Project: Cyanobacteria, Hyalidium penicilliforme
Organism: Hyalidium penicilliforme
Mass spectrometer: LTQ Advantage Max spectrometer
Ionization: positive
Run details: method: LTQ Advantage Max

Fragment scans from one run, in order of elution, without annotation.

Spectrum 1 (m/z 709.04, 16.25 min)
627.01 100
628.03 24
581.00 15
567.02 11
499.17 5
628.98 5
579.96 4

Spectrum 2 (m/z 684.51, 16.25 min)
666.28 100
665.47 41
648.32 24

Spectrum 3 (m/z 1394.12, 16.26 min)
706.86 100
708.82 90
708.14 21
627.13 18
566.99 4

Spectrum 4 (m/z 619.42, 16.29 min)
499.36 100
539.28 28
500.37 27
540.42 7
601.12 6
239.06 5
465.12 4

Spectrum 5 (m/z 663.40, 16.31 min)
543.39 100
544.41 26
583.36 11

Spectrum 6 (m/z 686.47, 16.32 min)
667.31 100
668.30 29
649.27 13
650.30 6

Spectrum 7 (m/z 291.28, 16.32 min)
166.90 100
138.88 39
110.94 28
147.00 25
148.94 23
160.99 21
175.08 17
169.05 16
120.87 16
249.18 15
167.98 15
134.80 15
118.97 14
273.15 14
94.78 13
124.83 13
189.10 12
109.00 12
122.92 11
203.03 11
133.03 11
162.91 10
180.90 10
106.86 10
150.90 9
185.14 9
92.84 9
209.09 8

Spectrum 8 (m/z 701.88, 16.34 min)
539.21 100
621.30 80
683.22 63
684.34 61
540.25 31
622.33 27
666.12 19
665.23 13
563.21 5
648.56 5
577.35 4

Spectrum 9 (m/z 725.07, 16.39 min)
603.34 100
706.46 84
403.12 70
680.42 51
642.09 48
588.52 42
604.26 40
542.05 40
575.43 39
692.95 34
707.32 34
621.26 31
524.31 30
589.23 27
681.49 25
576.51 24
657.15 24
525.28 23
421.34 22
665.31 21
687.69 20
496.33 19
708.35 18
679.09 17
643.04 16
688.36 15
363.32 15
715.41 14

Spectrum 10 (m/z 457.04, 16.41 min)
439.30 100
438.17 57
337.13 31
424.92 28
338.71 26
457.20 20
377.08 20
442.14 20
146.96 16
355.05 15
339.43 15
454.92 14
442.84 13
425.57 11
255.23 11
418.46 10
192.07 10
402.96 9
256.86 9
320.33 9
295.33 9
398.02 8
282.15 8
157.80 7
363.11 7
420.13 7
239.50 6
228.27 6

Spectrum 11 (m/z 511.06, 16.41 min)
492.25 100
475.25 67
501.09 45
493.27 42
378.58 39
409.94 27
451.42 23
502.96 23
371.14 22
474.61 22
393.04 21
434.63 20
431.23 20
494.32 18
489.46 17
453.35 16
221.23 16
390.94 16
271.24 15
454.39 15
283.03 15
452.70 15
252.73 14
384.28 14
368.02 14
405.39 13
184.04 12
429.24 12

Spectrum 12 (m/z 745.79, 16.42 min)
665.33 100
727.21 95
685.21 39
409.07 28
728.30 25
666.24 24
686.28 18
667.30 16
621.44 15
709.27 13
391.26 12
714.18 10
237.03 9
328.96 9
591.00 8
489.25 7
701.39 7
668.39 7
658.30 6
702.45 6
729.03 5
558.16 5
522.77 5
710.86 5
663.50 5
707.98 5

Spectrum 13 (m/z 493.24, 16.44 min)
393.15 100
475.09 41
359.16 28
333.15 8
394.17 7
259.21 5
341.12 5
457.27 4

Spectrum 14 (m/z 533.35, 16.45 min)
194.88 100
515.23 90
441.21 37
176.86 13
339.23 12
379.11 9
268.99 8
459.21 7

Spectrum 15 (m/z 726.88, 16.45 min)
598.99 100
539.07 30
666.99 18
479.16 5

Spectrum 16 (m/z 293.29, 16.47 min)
275.05 100
177.11 50
148.97 18
159.09 17
257.06 16
160.89 6
178.91 6
219.01 5
247.17 4

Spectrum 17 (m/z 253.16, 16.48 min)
217.02 100
174.98 65
189.02 30
168.92 27
175.96 27
161.02 26
157.00 26
196.92 16
198.98 13
235.00 12
151.02 11
110.96 8
177.01 7
159.04 7
145.03 7
132.90 6
106.96 6
142.84 6
108.98 6
172.93 5
124.81 4

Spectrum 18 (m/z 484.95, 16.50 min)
485.32 100
467.18 91
466.13 66
451.97 42
337.05 35
457.26 34
440.94 31
431.14 26
347.29 26
456.42 25
378.32 25
448.37 24
421.48 22
398.43 22
475.83 22
428.16 22
417.01 22
351.09 21
311.27 19
424.98 19
440.31 19
217.03 17
470.13 16
293.18 15
416.10 15
241.20 14
340.43 13
369.16 13

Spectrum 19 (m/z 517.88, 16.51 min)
507.96 100
417.00 61
499.19 56
454.13 37
475.55 19
499.88 19
432.42 17
459.22 16
367.11 15
471.13 14
256.22 14
488.31 14
449.03 12
286.61 12
484.61 12
474.43 12
418.31 11
489.42 11
446.13 10
258.98 9
348.78 9
328.13 9
492.10 8
458.01 8
438.51 8
359.37 8
401.30 8
388.86 7

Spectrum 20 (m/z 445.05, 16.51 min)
426.82 100
444.98 23
367.09 23
349.16 16
408.66 13
385.25 11
387.13 11
435.40 9
366.21 9
343.77 8
317.92 8
347.02 7
422.64 5
179.04 5
436.78 5
438.84 5
409.41 5
416.29 4

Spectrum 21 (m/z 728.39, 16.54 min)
600.11 100
710.29 67
599.06 51
683.45 41
709.59 38
692.45 27
601.24 25
640.32 24
540.10 22
667.84 22
684.44 15
539.14 13
678.20 12
641.22 11
575.10 8
691.30 8
642.15 8
613.26 7
313.40 7
711.50 7
583.60 7
636.33 7
669.02 7
662.27 7
582.59 6
329.36 6
369.12 6
580.23 6

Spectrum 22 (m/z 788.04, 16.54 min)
755.39 100
769.50 96
561.01 85
770.54 52
560.10 44
751.38 33
625.13 23
562.08 22
744.57 20
456.82 19
743.52 18
714.39 16
536.59 14
552.12 14
517.39 13
624.43 12
754.22 12
443.15 11
528.86 10
756.45 10
684.42 9
505.47 9
396.10 9
600.60 9
618.32 9
771.74 9
651.15 8
445.30 8

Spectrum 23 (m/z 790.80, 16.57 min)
772.21 100
752.37 84
758.22 83
744.35 59
726.97 50
748.85 44
699.07 43
733.89 43
758.87 41
627.96 40
675.24 37
472.75 37
728.42 34
451.27 33
731.35 29
476.96 28
754.51 28
679.22 28
673.31 26
773.02 25
428.85 25
746.39 24
671.65 23
600.20 21
642.37 21
745.72 19
665.29 18
565.37 17

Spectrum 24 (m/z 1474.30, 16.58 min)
578.35 100
951.29 33
895.52 27
962.08 25
580.00 18
923.30 13
1455.52 6
1436.58 5

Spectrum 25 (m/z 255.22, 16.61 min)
217.06 100
174.96 68
87.87 45
199.04 37
170.96 33
189.08 26
176.01 24
160.94 19
156.98 19
159.07 14
144.96 11
150.89 11
101.88 10
108.88 10
176.97 9
237.15 8
110.90 7
123.05 5
219.05 4
106.97 4
132.95 4

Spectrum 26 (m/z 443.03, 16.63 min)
425.25 100
424.57 95
347.23 92
365.15 79
362.74 39
406.82 24
307.73 18
311.19 17
287.70 16
373.27 16
429.33 16
343.33 16
443.16 16
342.50 15
399.37 15
426.58 14
394.52 13
409.96 12
359.31 11
222.24 11
380.96 10
428.35 9
259.07 9
226.91 8
364.39 8
360.85 8
162.22 7
410.61 7

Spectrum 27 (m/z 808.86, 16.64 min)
726.87 100
727.92 38
666.89 13
728.94 7
667.96 5
599.02 5

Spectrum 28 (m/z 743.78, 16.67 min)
666.59 100
486.72 80
546.56 40
362.61 34
606.77 31
468.80 27
528.79 20
665.90 17
422.77 16
302.87 16
223.11 15
321.02 14
726.15 12
588.78 8
647.90 8
504.85 7
389.05 7
406.89 6
606.00 5
358.95 5
665.30 5
648.59 4
444.98 4
725.15 4

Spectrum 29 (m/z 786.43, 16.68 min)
559.09 100
753.35 78
754.45 25
373.78 15
560.13 15
767.47 13
658.09 8
667.04 7
658.97 6
769.67 6

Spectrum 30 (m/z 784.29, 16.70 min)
766.32 100
765.32 68
739.57 63
724.50 40
703.56 39
399.27 33
553.33 30
752.14 30
513.89 29
715.21 28
746.20 24
586.61 23
348.76 21
696.18 20
545.60 19
347.58 18
499.39 16
503.38 13
267.45 12
584.48 12
684.67 12
448.29 11
706.13 11
627.29 11
557.35 11
381.46 10
748.25 9
691.04 8

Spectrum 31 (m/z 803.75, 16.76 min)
665.55 100
769.34 44
482.78 35
422.24 34
770.09 29
725.66 28
545.78 28
519.32 26
794.47 25
555.04 24
607.56 23
605.71 23
485.79 22
724.37 22
462.27 20
749.00 19
685.21 18
641.03 18
442.57 17
461.17 17
770.98 16
511.38 15
463.00 12
613.38 11
718.03 10
726.53 9
573.13 9
563.65 9

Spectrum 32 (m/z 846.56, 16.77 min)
712.17 100
774.60 54
802.27 50
810.58 43
767.08 43
521.37 42
828.17 41
582.97 37
619.18 29
614.59 28
768.20 25
786.41 25
769.52 25
761.08 23
683.45 23
556.47 22
726.82 19
601.25 18
620.54 14
770.24 13
827.07 12
663.42 12
757.42 11
562.99 9
807.50 9
785.15 8
813.36 5
809.39 5

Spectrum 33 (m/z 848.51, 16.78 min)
829.30 100
705.24 27
747.94 24
830.21 24
611.64 18
749.10 14
308.02 13
811.16 13
693.61 13
660.53 12
504.21 10
701.62 10
603.22 9
776.38 8
315.26 6
579.97 4
803.70 4

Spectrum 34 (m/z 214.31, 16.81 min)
70.81 100
157.71 55
84.77 45
214.00 6
140.73 6
145.13 5
170.88 4

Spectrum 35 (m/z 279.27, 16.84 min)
261.13 100
243.15 59
94.82 39
209.01 39
195.06 35
136.89 31
122.87 31
223.13 29
108.93 29
178.92 21
165.05 21
151.00 21
204.91 20
177.05 20
180.89 19
187.12 16
172.97 15
191.05 14
237.00 12
160.93 12
235.10 12
162.99 12
219.11 12
148.98 11
80.78 9
147.05 8
134.96 7
120.93 7

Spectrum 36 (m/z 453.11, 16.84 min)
420.12 100
435.18 73
421.15 51
313.13 44
440.37 32
295.25 32
148.09 26
434.40 24
337.23 21
340.20 18
325.57 17
365.08 16
197.17 15
164.97 14
437.84 14
398.02 12
225.08 12
354.11 11
407.18 11
411.16 11
263.65 11
409.00 11
226.69 10
310.11 10
339.32 9
326.29 8
435.93 8
417.24 4

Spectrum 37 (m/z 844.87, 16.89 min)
420.40 100
731.12 56
800.53 45
452.30 39
826.03 34
809.20 32
785.00 31
827.11 27
806.20 27
279.46 26
571.23 23
534.21 20
773.00 20
724.28 19
379.84 16
683.36 14
591.03 13
718.33 10
352.38 6
595.22 5
746.14 5
523.47 4

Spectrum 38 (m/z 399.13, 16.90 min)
381.09 100
253.07 51
363.13 30
211.08 22
267.11 14
213.00 12
279.26 10
251.23 10
199.08 9
185.03 8
337.15 8
187.04 8
196.98 7
241.08 7
159.02 5
303.31 5
225.10 5
355.23 4
277.18 4
295.23 4
345.31 4
173.02 4
269.27 4
168.93 4

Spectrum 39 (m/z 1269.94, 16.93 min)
1243.74 100
559.21 74
1251.30 69
717.35 56
557.24 49
1253.01 43
814.47 36
1238.90 35
1252.15 25
1232.70 21
617.25 19
1014.28 18
948.15 9
746.26 5

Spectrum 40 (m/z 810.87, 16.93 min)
727.88 100
728.89 13
667.98 11

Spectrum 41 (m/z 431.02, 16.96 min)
431.38 100
399.36 61
286.70 40
411.82 35
217.33 31
302.97 28
421.60 27
380.82 25
413.18 23
345.49 21
393.89 21
211.15 18
183.20 16
320.66 15
362.32 15
131.00 15
342.39 14
218.91 14
415.32 13
375.69 13
311.32 12
388.30 12
167.08 12
369.02 12
218.06 12
157.84 11
284.84 11
347.04 11

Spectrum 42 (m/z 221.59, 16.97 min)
206.15 100
164.97 47
180.06 36
123.26 33
179.05 32
205.45 27
193.10 25
161.04 19
207.18 18
133.03 16
143.98 14
161.85 14
108.86 13
209.35 12
203.23 12
177.08 12
142.94 12
94.84 12
69.97 11
191.02 11
163.02 10
90.73 9
136.93 8
127.82 8
119.11 8
189.24 7
128.94 7
166.14 7

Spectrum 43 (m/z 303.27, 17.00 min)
181.95 100
166.91 27
243.07 14
285.25 14
181.20 10
215.15 9
175.04 8
187.01 8
134.93 8
172.95 7
201.02 7
138.90 7
225.14 6
183.04 6
158.98 6
149.05 4
267.22 4
120.85 4

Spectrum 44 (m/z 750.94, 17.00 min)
668.90 100
669.95 29
608.91 17
548.91 10
671.00 7

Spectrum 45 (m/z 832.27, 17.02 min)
813.60 100
814.39 77
795.26 76
592.89 60
714.54 47
790.91 46
738.82 44
599.41 42
686.70 41
766.92 40
772.70 39
811.31 38
585.40 37
573.69 34
785.71 33
823.38 33
539.91 32
299.12 29
733.39 26
745.30 24
395.90 23
492.35 23
757.43 22
693.32 22
529.04 21
812.89 20
586.83 20
656.85 19

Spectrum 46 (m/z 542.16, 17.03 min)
523.06 100
524.42 96
391.05 77
480.96 56
363.02 54
532.71 54
314.31 53
361.56 49
483.20 34
422.19 33
218.19 31
220.07 29
538.99 28
399.89 28
443.29 25
505.08 25
341.88 24
371.49 23
380.59 23
512.18 22
509.54 22
392.16 21
482.17 21
513.52 21
226.22 20
428.26 20
315.25 18
427.30 17

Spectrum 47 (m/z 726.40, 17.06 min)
666.91 100
599.00 61
539.14 33
708.26 10
707.54 5
397.17 4

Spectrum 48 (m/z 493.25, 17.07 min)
393.15 100
359.17 36
475.31 32
333.21 9
394.17 8
449.31 7
258.96 6
341.07 6

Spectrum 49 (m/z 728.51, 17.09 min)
667.91 100
599.97 88
540.07 28
709.34 24
667.16 18
668.98 15
575.30 14
710.35 11
601.08 8
697.32 7
539.13 6
355.81 6
708.05 5
692.35 5
423.28 4
465.86 4
693.52 4
712.69 4
711.37 4

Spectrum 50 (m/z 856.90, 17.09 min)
727.83 100
728.98 19
667.98 12
599.94 4

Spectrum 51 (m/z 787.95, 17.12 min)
755.44 100
769.19 50
561.16 41
375.91 20
727.44 17
560.08 17
756.53 14
527.05 12
562.26 12
707.31 12
746.41 10
743.68 10
603.04 9
671.34 9
771.30 8
569.29 8
760.85 8
657.25 8
442.30 6
733.35 6
670.61 6
747.93 6
764.55 6
716.46 6
407.17 5
607.17 5
311.16 5
609.77 5
